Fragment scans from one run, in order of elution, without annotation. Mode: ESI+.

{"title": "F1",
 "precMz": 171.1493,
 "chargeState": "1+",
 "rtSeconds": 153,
 "masses": [55.0551, 69.0706, 72.0452, 83.0863, 89.0716, 97.0080, 121.9502, 126.9557, 128.9509, 144.9661, 148.0186, 171.1494],
 "heights": [11, 4, 53, 16, 56, 4, 3, 5, 2, 3, 6, 100]}

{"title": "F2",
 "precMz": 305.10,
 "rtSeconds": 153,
 "masses": [189.0546, 219.0656, 223.0240, 241.0474, 245.0448, 259.0968, 287.0917, 305.1020],
 "heights": [11, 19, 14, 79, 20, 4, 100, 33]}

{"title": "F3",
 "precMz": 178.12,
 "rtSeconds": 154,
 "masses": [55.9353, 58.0660, 72.9378, 88.0223, 90.9484, 91.0549, 113.9642, 119.0495, 121.0652, 131.9745, 138.0312, 140.0015, 149.0067, 155.0069, 160.0522, 161.0600, 164.0121, 178.1229],
 "heights": [6, 18, 3, 8, 2, 33, 7, 39, 4, 11, 2, 14, 3, 9, 6, 7, 4, 100]}

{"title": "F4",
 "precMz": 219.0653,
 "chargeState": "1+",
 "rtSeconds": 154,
 "masses": [81.0343, 121.0287, 133.0650, 139.0394, 149.0236, 161.0599, 176.0469, 189.0548, 219.0654],
 "heights": [3, 17, 2, 1, 2, 6, 2, 32, 100]}

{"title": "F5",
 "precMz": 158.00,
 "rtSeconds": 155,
 "masses": [78.9978, 97.0083, 106.9926, 125.0029, 139.0184],
 "heights": [14, 49, 26, 100, 4]}

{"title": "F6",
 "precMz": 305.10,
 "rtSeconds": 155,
 "masses": [189.0549, 219.0652, 223.0237, 241.0474, 245.0445, 259.0974, 287.0915, 305.1022],
 "heights": [10, 20, 16, 24, 18, 4, 100, 40]}

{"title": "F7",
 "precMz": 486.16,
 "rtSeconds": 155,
 "masses": [121.0287, 161.0601, 189.0547, 219.0653, 354.1189, 486.1623],
 "heights": [7, 4, 27, 100, 8, 32]}

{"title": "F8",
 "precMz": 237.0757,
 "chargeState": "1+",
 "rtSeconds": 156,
 "masses": [121.0288, 161.0598, 189.0547, 219.0654],
 "heights": [10, 4, 20, 100]}

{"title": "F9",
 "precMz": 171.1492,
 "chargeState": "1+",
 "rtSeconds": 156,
 "masses": [53.9398, 55.0551, 69.0706, 72.0452, 83.0863, 88.9531, 89.0716, 97.0080, 126.9557, 130.0080, 144.9660, 148.0186, 171.1494],
 "heights": [3, 11, 5, 61, 11, 4, 62, 4, 6, 3, 4, 6, 100]}

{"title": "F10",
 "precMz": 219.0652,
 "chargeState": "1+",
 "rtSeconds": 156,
 "masses": [65.0392, 81.0343, 105.0705, 121.0287, 133.0647, 139.0391, 149.0234, 161.0598, 176.0467, 189.0547, 219.0653],
 "heights": [1, 3, 1, 18, 2, 2, 2, 6, 2, 28, 100]}

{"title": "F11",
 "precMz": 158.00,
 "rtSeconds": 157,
 "masses": [78.9977, 97.0081, 106.9924, 125.0028, 139.0180],
 "heights": [15, 49, 29, 100, 4]}

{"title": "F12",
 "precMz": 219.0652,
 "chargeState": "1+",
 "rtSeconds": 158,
 "masses": [81.0342, 105.0704, 121.0287, 133.0649, 139.0390, 149.0234, 161.0598, 176.0467, 189.0547, 204.0422, 219.0653],
 "heights": [4, 1, 18, 1, 2, 2, 7, 1, 31, 1, 100]}

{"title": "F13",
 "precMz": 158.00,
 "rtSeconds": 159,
 "masses": [78.9977, 97.0081, 106.9924, 125.0028, 139.0181],
 "heights": [15, 47, 27, 100, 4]}

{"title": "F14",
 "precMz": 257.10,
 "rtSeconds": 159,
 "masses": [57.0707, 71.0863, 130.0654, 170.0714, 172.0869, 198.0662, 216.0770, 239.0931, 257.1034],
 "heights": [1, 1, 1, 4, 1, 11, 21, 5, 100]}

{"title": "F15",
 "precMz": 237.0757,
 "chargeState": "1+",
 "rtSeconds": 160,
 "masses": [121.0287, 161.0596, 189.0547, 219.0653],
 "heights": [10, 5, 23, 100]}

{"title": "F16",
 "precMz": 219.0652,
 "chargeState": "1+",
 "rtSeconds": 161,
 "masses": [81.0342, 105.0703, 121.0287, 133.0648, 139.0391, 149.0236, 161.0599, 176.0470, 189.0547, 204.0421, 219.0653],
 "heights": [3, 1, 18, 2, 2, 2, 6, 1, 31, 1, 100]}

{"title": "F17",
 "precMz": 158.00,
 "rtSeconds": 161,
 "masses": [78.9977, 97.0081, 106.9923, 125.0027, 139.0182],
 "heights": [14, 49, 29, 100, 5]}

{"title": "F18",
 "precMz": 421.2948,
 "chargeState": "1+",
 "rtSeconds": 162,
 "masses": [93.0704, 107.0860, 109.1014, 111.0809, 119.0859, 121.1016, 145.0644, 147.0807, 157.1014, 171.0814, 213.1275, 231.1389, 355.2623, 367.2623, 373.2736, 385.2737, 403.2845, 421.2945],
 "heights": [4, 4, 4, 14, 5, 16, 5, 9, 4, 4, 11, 14, 4, 19, 4, 67, 100, 45]}

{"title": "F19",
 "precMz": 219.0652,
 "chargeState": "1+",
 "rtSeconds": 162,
 "masses": [65.0393, 81.0342, 105.0702, 121.0287, 133.0649, 139.0391, 149.0234, 161.0598, 176.0470, 189.0547, 204.0418, 219.0653],
 "heights": [1, 4, 1, 19, 2, 3, 2, 7, 1, 31, 1, 100]}

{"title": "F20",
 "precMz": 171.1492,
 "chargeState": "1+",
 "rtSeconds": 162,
 "masses": [55.0551, 69.0708, 72.0452, 83.0862, 88.9530, 89.0715, 93.0702, 97.0082, 121.9500, 126.9557, 128.9507, 144.9662, 148.0187, 171.1493],
 "heights": [11, 5, 63, 15, 3, 64, 3, 6, 2, 6, 3, 4, 6, 100]}

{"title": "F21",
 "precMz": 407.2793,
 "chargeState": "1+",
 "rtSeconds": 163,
 "masses": [70.0660, 93.0705, 119.0862, 121.1015, 145.1023, 147.0803, 173.0964, 187.1120, 199.1123, 241.0481, 309.2210, 327.2322, 343.2653, 345.2427, 353.2491, 371.2577, 389.2695, 407.2794],
 "heights": [4, 4, 4, 12, 8, 4, 21, 8, 12, 10, 8, 35, 8, 100, 12, 24, 21, 61]}

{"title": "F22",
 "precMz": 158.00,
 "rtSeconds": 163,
 "masses": [78.9978, 97.0082, 106.9924, 125.0028, 139.0183],
 "heights": [13, 48, 28, 100, 4]}

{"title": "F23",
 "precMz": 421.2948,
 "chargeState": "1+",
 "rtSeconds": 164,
 "masses": [93.0704, 95.0860, 105.0705, 107.0857, 109.1018, 111.0808, 119.0856, 121.1013, 139.1116, 161.0961, 213.1274, 219.0646, 231.1388, 263.1642, 367.2639, 385.2738, 403.2854, 421.2939],
 "heights": [18, 8, 6, 8, 7, 36, 9, 23, 7, 6, 6, 14, 6, 18, 23, 83, 100, 73]}

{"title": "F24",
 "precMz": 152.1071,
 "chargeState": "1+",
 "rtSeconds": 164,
 "masses": [67.0549, 79.0549, 88.0049, 91.0548, 93.0703, 96.0449, 97.0099, 97.0526, 107.0861, 109.1017, 110.0607, 122.0600, 124.1122, 128.9864, 129.0202, 136.0760, 137.0836, 152.1071],
 "heights": [4, 1, 9, 1, 2, 11, 4, 3, 6, 3, 4, 2, 3, 3, 2, 1, 29, 100]}

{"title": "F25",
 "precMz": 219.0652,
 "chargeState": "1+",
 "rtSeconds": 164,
 "masses": [81.0342, 105.0703, 121.0287, 133.0649, 139.0391, 149.0236, 161.0598, 176.0471, 189.0547, 204.0416, 219.0653],
 "heights": [4, 1, 18, 2, 3, 2, 6, 2, 30, 1, 100]}

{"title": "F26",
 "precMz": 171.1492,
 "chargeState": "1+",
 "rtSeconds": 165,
 "masses": [53.9398, 55.0551, 69.0707, 72.0452, 83.0863, 88.9529, 89.0716, 97.0085, 126.9558, 130.0079, 144.9660, 146.9616, 148.0187, 171.1494],
 "heights": [3, 11, 6, 56, 17, 3, 61, 5, 5, 3, 6, 3, 5, 100]}

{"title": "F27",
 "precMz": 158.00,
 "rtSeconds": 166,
 "masses": [78.9977, 97.0081, 106.9924, 125.0028, 139.0182],
 "heights": [14, 50, 28, 100, 5]}

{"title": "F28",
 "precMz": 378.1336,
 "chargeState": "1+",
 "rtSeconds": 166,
 "masses": [121.0288, 154.0651, 161.0591, 189.0548, 219.0653, 344.0916, 360.1232, 378.1337],
 "heights": [8, 6, 5, 47, 100, 6, 49, 83]}

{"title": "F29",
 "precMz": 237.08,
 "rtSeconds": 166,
 "masses": [55.9353, 121.0287, 161.0600, 189.0547, 213.9227, 219.0653],
 "heights": [3, 10, 4, 20, 10, 100]}

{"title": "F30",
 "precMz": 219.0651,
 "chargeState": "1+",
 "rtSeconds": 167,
 "masses": [81.0342, 105.0703, 121.0287, 133.0648, 139.0390, 149.0233, 161.0598, 176.0471, 189.0547, 204.0417, 219.0653],
 "heights": [3, 1, 17, 1, 3, 2, 7, 2, 30, 1, 100]}

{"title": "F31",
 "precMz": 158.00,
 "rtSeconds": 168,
 "masses": [78.9977, 97.0081, 106.9924, 125.0028, 139.0184, 148.0186],
 "heights": [15, 47, 26, 100, 4, 3]}

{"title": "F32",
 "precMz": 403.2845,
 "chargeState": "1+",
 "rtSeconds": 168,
 "masses": [67.0918, 81.0704, 93.0704, 95.0861, 105.0705, 107.0861, 109.1017, 111.0808, 121.1014, 135.0805, 135.1171, 139.1121, 223.1702, 249.1484, 263.1646, 367.2648, 385.2735, 403.2850],
 "heights": [4, 5, 7, 17, 3, 5, 8, 8, 12, 6, 5, 8, 5, 3, 5, 7, 19, 100]}

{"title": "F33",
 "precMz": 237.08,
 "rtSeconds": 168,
 "masses": [55.9352, 121.0288, 161.0597, 183.9122, 189.0547, 201.9224, 203.9387, 213.9226, 219.0652],
 "heights": [6, 8, 5, 4, 22, 3, 4, 17, 100]}

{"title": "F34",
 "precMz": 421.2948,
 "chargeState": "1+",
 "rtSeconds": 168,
 "masses": [67.0549, 81.0707, 90.0940, 95.0862, 105.0705, 109.1016, 111.0805, 121.1015, 139.1117, 219.0659, 223.1711, 231.1381, 263.1640, 348.1228, 367.2643, 385.2740, 403.2856, 421.2950],
 "heights": [7, 10, 6, 25, 8, 7, 9, 26, 6, 21, 6, 8, 40, 33, 11, 43, 100, 59]}

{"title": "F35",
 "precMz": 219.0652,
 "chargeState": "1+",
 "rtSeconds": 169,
 "masses": [81.0342, 105.0702, 121.0287, 133.0650, 139.0391, 149.0235, 161.0597, 176.0465, 189.0547, 219.0653],
 "heights": [3, 1, 15, 2, 3, 2, 6, 1, 28, 100]}

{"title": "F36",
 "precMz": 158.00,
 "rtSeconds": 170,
 "masses": [78.9977, 97.0082, 106.9924, 125.0028, 139.0182],
 "heights": [15, 50, 29, 100, 4]}

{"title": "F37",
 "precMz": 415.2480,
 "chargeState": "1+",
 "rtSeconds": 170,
 "masses": [95.0860, 105.0701, 119.0860, 123.0805, 133.0649, 145.1013, 159.1172, 173.0970, 187.1115, 201.1280, 215.1410, 287.1649, 341.2116, 369.2428, 369.2892, 379.2263, 397.2376, 415.2483],
 "heights": [5, 2, 4, 4, 5, 2, 7, 2, 9, 5, 3, 4, 13, 43, 2, 4, 25, 100]}

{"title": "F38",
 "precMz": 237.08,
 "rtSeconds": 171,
 "masses": [55.9353, 121.0287, 161.0600, 183.9123, 189.0548, 201.9227, 203.9381, 213.9228, 219.0654, 231.9326],
 "heights": [8, 8, 6, 6, 22, 6, 6, 25, 100, 4]}

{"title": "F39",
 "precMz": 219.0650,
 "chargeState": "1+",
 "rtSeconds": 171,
 "masses": [81.0342, 105.0705, 121.0287, 133.0648, 139.0390, 149.0234, 161.0597, 176.0469, 189.0547, 204.0417, 219.0653],
 "heights": [4, 1, 18, 2, 3, 2, 7, 1, 30, 1, 100]}

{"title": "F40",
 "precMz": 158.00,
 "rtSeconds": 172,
 "masses": [78.9977, 97.0082, 106.9924, 125.0028, 139.0183],
 "heights": [14, 51, 28, 100, 4]}

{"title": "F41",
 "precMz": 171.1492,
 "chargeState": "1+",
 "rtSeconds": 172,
 "masses": [53.9399, 55.0551, 65.9595, 69.0707, 72.0452, 83.0862, 88.9531, 89.0716, 97.0079, 120.0238, 126.9556, 130.0080, 144.9657, 148.0183, 171.1493],
 "heights": [3, 10, 5, 6, 50, 15, 2, 58, 5, 3, 6, 3, 5, 6, 100]}

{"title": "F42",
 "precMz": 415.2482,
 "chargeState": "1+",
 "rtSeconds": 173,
 "masses": [79.0554, 121.0647, 131.0860, 157.1011, 159.1173, 187.1136, 201.1293, 246.1713, 274.1408, 341.2117, 351.2360, 369.2432, 379.2260, 397.2372, 415.2484],
 "heights": [2, 3, 4, 2, 4, 4, 3, 3, 3, 13, 3, 28, 4, 23, 100]}

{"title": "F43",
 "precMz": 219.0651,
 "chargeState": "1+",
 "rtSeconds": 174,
 "masses": [65.0393, 81.0343, 105.0704, 121.0287, 133.0648, 139.0393, 149.0234, 161.0597, 176.0466, 189.0547, 204.0421, 219.0653],
 "heights": [1, 3, 1, 16, 2, 3, 2, 7, 1, 30, 1, 100]}

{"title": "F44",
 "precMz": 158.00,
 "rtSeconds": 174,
 "masses": [78.9977, 97.0082, 106.9924, 125.0028, 139.0183],
 "heights": [15, 50, 30, 100, 5]}

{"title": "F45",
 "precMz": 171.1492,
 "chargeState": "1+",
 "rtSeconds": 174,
 "masses": [53.9398, 55.0551, 69.0708, 72.0451, 83.0863, 89.0716, 97.0083, 126.9557, 144.9662, 146.9609, 148.0190, 171.1493],
 "heights": [3, 10, 5, 56, 15, 56, 4, 5, 5, 2, 7, 100]}

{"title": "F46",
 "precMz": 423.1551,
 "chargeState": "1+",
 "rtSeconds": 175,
 "masses": [121.0287, 130.0653, 144.0809, 161.0602, 189.0548, 217.0976, 219.0653, 406.1289, 423.1552],
 "heights": [7, 9, 10, 5, 27, 4, 100, 7, 21]}

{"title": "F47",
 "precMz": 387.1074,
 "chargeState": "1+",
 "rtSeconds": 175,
 "masses": [121.0285, 139.0394, 161.0595, 189.0547, 207.0655, 219.0654, 369.2426, 387.1076],
 "heights": [8, 4, 6, 29, 80, 100, 8, 60]}

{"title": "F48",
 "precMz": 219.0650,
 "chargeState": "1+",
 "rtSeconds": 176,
 "masses": [53.0394, 81.0342, 121.0287, 133.0649, 139.0391, 149.0237, 161.0598, 176.0470, 189.0547, 219.0653],
 "heights": [1, 4, 19, 2, 3, 2, 7, 1, 30, 100]}

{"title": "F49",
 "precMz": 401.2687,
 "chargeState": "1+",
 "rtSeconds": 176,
 "masses": [93.0703, 107.0863, 119.0856, 121.1013, 133.0648, 145.1013, 159.1170, 173.0963, 187.1117, 187.1483, 201.1278, 215.1431, 261.1480, 327.2322, 355.2632, 365.2479, 383.2580, 401.2691],
 "heights": [3, 3, 3, 5, 3, 4, 8, 3, 7, 3, 3, 5, 6, 9, 21, 5, 20, 100]}

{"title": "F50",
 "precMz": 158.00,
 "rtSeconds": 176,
 "masses": [78.9977, 97.0081, 106.9924, 125.0028, 139.0183],
 "heights": [15, 47, 26, 100, 4]}

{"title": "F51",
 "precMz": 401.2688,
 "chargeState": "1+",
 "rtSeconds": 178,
 "masses": [95.0860, 107.0857, 121.1014, 145.1011, 159.1168, 187.1120, 187.1484, 201.1281, 215.1433, 243.1384, 261.1483, 273.1852, 327.2318, 337.2531, 355.2634, 365.2475, 383.2588, 401.2691],
 "heights": [2, 3, 4, 4, 6, 6, 2, 3, 6, 2, 7, 2, 9, 3, 22, 4, 19, 100]}

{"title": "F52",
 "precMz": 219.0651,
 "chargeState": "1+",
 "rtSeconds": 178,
 "masses": [81.0342, 105.0704, 121.0288, 133.0650, 139.0393, 149.0234, 161.0599, 176.0469, 189.0548, 204.0420, 219.0654],
 "heights": [3, 1, 17, 2, 3, 2, 7, 1, 30, 1, 100]}

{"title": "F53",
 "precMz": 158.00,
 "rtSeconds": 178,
 "masses": [78.9977, 97.0082, 106.9924, 125.0028, 139.0182],
 "heights": [14, 46, 27, 100, 4]}

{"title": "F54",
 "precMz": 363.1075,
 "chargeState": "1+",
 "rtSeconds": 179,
 "masses": [121.0285, 161.0601, 189.0548, 207.0653, 219.0654, 301.1078, 345.0973, 363.1077],
 "heights": [7, 3, 32, 21, 100, 3, 37, 28]}

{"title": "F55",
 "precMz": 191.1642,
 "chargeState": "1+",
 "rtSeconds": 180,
 "masses": [57.0708, 59.0500, 116.9667, 130.0654, 131.0689, 139.9823, 167.9775],
 "heights": [16, 100, 5, 5, 22, 6, 11]}

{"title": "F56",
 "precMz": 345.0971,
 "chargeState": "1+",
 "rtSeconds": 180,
 "masses": [121.0287, 139.0392, 189.0548, 207.0653, 219.0653, 345.0970],
 "heights": [9, 9, 28, 57, 100, 50]}

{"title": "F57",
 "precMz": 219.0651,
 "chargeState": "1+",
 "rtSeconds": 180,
 "masses": [65.0394, 81.0342, 105.0705, 121.0287, 133.0649, 139.0392, 149.0237, 161.0598, 176.0467, 189.0548, 204.0420, 219.0654],
 "heights": [1, 3, 1, 18, 2, 3, 2, 7, 2, 30, 1, 100]}

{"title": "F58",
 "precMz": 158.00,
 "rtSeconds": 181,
 "masses": [78.9977, 97.0082, 106.9924, 125.0028, 139.0181],
 "heights": [14, 46, 27, 100, 5]}

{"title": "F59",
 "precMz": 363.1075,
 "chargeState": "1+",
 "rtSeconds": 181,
 "masses": [121.0288, 161.0593, 189.0547, 207.0655, 219.0654, 255.1016, 273.1126, 301.1072, 345.0971, 363.1078],
 "heights": [6, 3, 38, 18, 100, 4, 5, 4, 68, 24]}

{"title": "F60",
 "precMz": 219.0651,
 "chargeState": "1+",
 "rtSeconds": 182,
 "masses": [65.0395, 81.0342, 105.0704, 121.0287, 133.0652, 139.0392, 149.0235, 161.0599, 176.0470, 189.0547, 204.0418, 219.0653],
 "heights": [1, 3, 1, 16, 2, 3, 2, 6, 1, 28, 1, 100]}

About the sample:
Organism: Alternaria alternata
MS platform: Q Exactive Plus
Study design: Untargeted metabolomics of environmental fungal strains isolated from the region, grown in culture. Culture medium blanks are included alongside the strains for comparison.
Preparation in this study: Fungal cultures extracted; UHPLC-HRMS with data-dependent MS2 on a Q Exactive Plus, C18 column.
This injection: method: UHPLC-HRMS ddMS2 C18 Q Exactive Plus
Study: environmental fungi dataset 01
Keywords: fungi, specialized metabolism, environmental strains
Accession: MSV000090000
